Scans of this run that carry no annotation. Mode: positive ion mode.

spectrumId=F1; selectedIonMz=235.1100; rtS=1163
101.0601  11%;
152.0566  5%;
179.1067  7%;
192.9794  6%;
207.0314  4%;
217.0970  100%;
217.1949  8%;
218.1006  4%;
235.1075  65%
END

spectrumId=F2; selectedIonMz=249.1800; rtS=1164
118.0780  16%;
150.0676  14%;
153.0546  6%;
160.1247  11%;
161.0961  100%;
171.0652  39%;
172.0685  6%;
176.1196  21%;
231.0863  10%
END

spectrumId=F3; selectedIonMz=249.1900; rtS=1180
118.0780  16%;
150.0676  14%;
153.0546  11%;
160.1247  12%;
161.0961  100%;
171.0652  69%;
172.0685  9%;
176.1196  21%;
231.0863  18%
END

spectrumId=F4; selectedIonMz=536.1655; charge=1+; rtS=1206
91.0579  6%;
149.0449  9%;
167.0554  21%;
223.0634  5%;
239.0946  11%;
281.0510  10%;
299.0614  100%;
300.0620  7%;
344.9760  7%;
359.0281  15%;
415.0364  24%
END

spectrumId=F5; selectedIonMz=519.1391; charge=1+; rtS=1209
91.0579  13%;
149.0448  11%;
167.0554  31%;
223.0634  5%;
239.0946  10%;
281.0505  10%;
299.0614  100%;
300.0619  4%;
344.9764  20%;
359.0283  10%;
415.0361  14%
END

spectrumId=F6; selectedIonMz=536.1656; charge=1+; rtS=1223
91.0579  5%;
149.0449  9%;
167.0555  24%;
223.0638  7%;
239.0948  8%;
281.0508  11%;
299.0617  100%;
300.0623  5%;
344.9764  10%;
359.0282  13%;
415.0365  25%
END

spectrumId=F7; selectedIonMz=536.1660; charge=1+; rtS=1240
91.0579  4%;
149.0450  8%;
167.0555  24%;
223.0637  5%;
239.0948  8%;
281.0510  11%;
299.0616  100%;
300.0614  6%;
344.9763  10%;
359.0283  14%;
415.0365  23%
END

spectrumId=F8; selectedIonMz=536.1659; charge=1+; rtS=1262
91.0578  5%;
149.0448  8%;
167.0555  25%;
239.0950  10%;
281.0507  10%;
299.0617  100%;
300.0614  7%;
344.9764  10%;
359.0282  13%;
415.0364  23%
END

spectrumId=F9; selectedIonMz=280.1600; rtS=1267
57.0706  12%;
149.0231  100%;
150.0265  11%
END

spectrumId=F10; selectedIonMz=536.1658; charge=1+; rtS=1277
91.0578  4%;
149.0448  9%;
167.0555  23%;
223.0634  6%;
239.0947  8%;
281.0508  10%;
299.0616  100%;
300.0619  6%;
344.9761  8%;
359.0284  15%;
415.0363  23%
END

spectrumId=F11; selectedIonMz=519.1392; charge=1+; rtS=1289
91.0578  14%;
149.0448  13%;
167.0554  34%;
223.0634  4%;
239.0950  9%;
281.0511  12%;
299.0615  100%;
300.0615  4%;
344.9762  19%;
359.0283  12%;
415.0360  13%
END

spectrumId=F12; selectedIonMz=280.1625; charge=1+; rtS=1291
57.0706  11%;
149.0231  100%;
150.0265  12%
END

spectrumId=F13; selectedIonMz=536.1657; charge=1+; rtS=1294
91.0579  5%;
149.0450  8%;
167.0554  23%;
223.0636  7%;
239.0948  10%;
281.0507  10%;
299.0616  100%;
300.0618  6%;
344.9767  11%;
359.0280  14%;
415.0364  25%
END

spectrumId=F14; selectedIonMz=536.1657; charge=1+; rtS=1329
91.0579  6%;
149.0448  9%;
167.0555  24%;
223.0637  7%;
239.0952  7%;
281.0508  11%;
299.0615  100%;
300.0617  9%;
344.9758  9%;
359.0282  11%;
415.0365  23%
END

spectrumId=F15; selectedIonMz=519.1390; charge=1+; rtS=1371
91.0579  14%;
149.0448  12%;
167.0554  33%;
223.0633  6%;
239.0948  9%;
281.0508  10%;
299.0615  100%;
300.0616  5%;
344.9761  19%;
359.0284  14%;
415.0364  14%
END

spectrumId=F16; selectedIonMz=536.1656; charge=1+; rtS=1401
91.0579  6%;
149.0449  10%;
167.0554  24%;
223.0635  6%;
239.0949  10%;
281.0507  12%;
299.0616  100%;
300.0625  7%;
344.9762  10%;
359.0285  13%;
415.0365  26%
END

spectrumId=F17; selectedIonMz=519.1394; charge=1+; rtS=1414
91.0578  13%;
149.0449  12%;
167.0554  32%;
223.0631  5%;
239.0947  8%;
281.0511  10%;
299.0615  100%;
300.0615  6%;
344.9761  19%;
359.0284  12%;
415.0363  14%
END

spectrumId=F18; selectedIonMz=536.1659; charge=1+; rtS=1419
87.0447  7%;
91.0579  5%;
149.0448  7%;
167.0555  24%;
223.0635  5%;
239.0949  8%;
281.0508  11%;
299.0616  100%;
300.0615  5%;
344.9765  11%;
359.0283  13%;
415.0365  26%
END

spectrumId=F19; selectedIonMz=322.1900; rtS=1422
89.0603  5%;
97.0289  16%;
111.1171  4%;
149.0234  26%;
157.0496  100%;
162.1125  9%;
191.0814  8%;
203.0914  53%;
244.0602  7%;
245.0806  7%;
248.0228  6%;
262.0708  17%;
263.0909  5%;
266.0337  6%;
285.1482  4%;
299.0616  5%;
303.1594  6%;
305.1128  26%
END

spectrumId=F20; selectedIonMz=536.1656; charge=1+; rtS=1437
87.0445  5%;
91.0579  6%;
149.0448  8%;
167.0554  19%;
223.0634  5%;
239.0948  9%;
281.0506  11%;
299.0615  100%;
300.0625  6%;
344.9762  9%;
359.0283  14%;
415.0363  25%
END

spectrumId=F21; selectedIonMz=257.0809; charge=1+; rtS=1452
57.0707  18%;
69.0705  10%;
71.0862  15%;
81.0705  15%;
83.0860  14%;
85.0653  9%;
85.1017  9%;
89.0603  26%;
95.0860  14%;
105.0337  10%;
109.1013  11%;
123.1166  10%;
133.0860  14%;
135.0801  10%;
142.1224  11%;
157.1006  11%;
159.1489  9%;
163.0753  16%;
167.0335  9%;
179.0702  16%;
183.1162  9%;
185.1325  14%;
189.0548  29%;
193.0855  10%;
196.1031  21%;
197.1317  10%;
198.0522  10%;
207.0653  16%;
211.0963  10%;
211.1489  16%;
221.0806  13%;
229.0860  13%;
239.0913  26%;
239.1420  10%;
239.1476  10%;
257.0799  100%
END

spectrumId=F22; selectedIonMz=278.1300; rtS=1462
57.0707  6%;
133.0496  4%;
149.0233  50%;
157.0494  100%;
158.0528  11%
END

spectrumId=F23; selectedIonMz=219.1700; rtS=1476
87.0447  4%;
89.0603  9%;
201.1022  100%;
202.1056  6%
END

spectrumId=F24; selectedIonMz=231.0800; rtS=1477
105.0186  5%;
111.0444  5%;
129.0184  8%;
129.0548  9%;
130.0653  4%;
133.0496  14%;
147.0652  13%;
157.0496  59%;
171.1016  5%;
213.0658  100%;
214.0694  4%;
231.0763  78%
END

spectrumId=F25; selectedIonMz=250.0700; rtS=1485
118.0779  17%;
149.0233  6%;
150.0675  15%;
160.1246  11%;
161.0960  100%;
162.0993  14%;
176.1196  20%;
200.0342  6%;
204.0655  13%;
232.0604  8%;
250.0708  15%
END

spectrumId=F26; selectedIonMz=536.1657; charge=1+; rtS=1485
91.0578  7%;
149.0451  10%;
167.0554  26%;
223.0635  6%;
239.0951  9%;
281.0511  13%;
299.0616  100%;
300.0619  6%;
344.9763  10%;
359.0279  14%;
415.0365  28%
END

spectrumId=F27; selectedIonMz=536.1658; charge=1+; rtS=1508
91.0579  7%;
149.0449  10%;
167.0555  27%;
223.0636  7%;
239.0950  8%;
281.0508  11%;
299.0616  100%;
300.0615  7%;
344.9766  10%;
359.0285  16%;
415.0368  27%
END

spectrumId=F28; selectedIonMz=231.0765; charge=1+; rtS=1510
129.0184  4%;
129.0547  6%;
133.0496  8%;
147.0652  6%;
157.0496  32%;
213.0658  100%;
231.0763  91%
END

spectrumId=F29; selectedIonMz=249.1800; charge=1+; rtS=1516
115.0756  6%;
118.0779  16%;
150.0675  14%;
160.1246  12%;
161.0960  100%;
176.1196  21%
END

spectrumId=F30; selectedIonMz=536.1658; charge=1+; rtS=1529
149.0449  9%;
167.0554  24%;
223.0635  5%;
239.0949  11%;
281.0511  11%;
299.0615  100%;
300.0614  6%;
344.9760  10%;
359.0286  12%;
415.0362  26%
END

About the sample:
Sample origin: Aspergillus nidulans
MS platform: Q Exactive
Preparation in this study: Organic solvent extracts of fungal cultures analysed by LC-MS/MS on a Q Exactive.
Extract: organic solvent extract
Genotype: wild type
Strain: FGSC A4
Project: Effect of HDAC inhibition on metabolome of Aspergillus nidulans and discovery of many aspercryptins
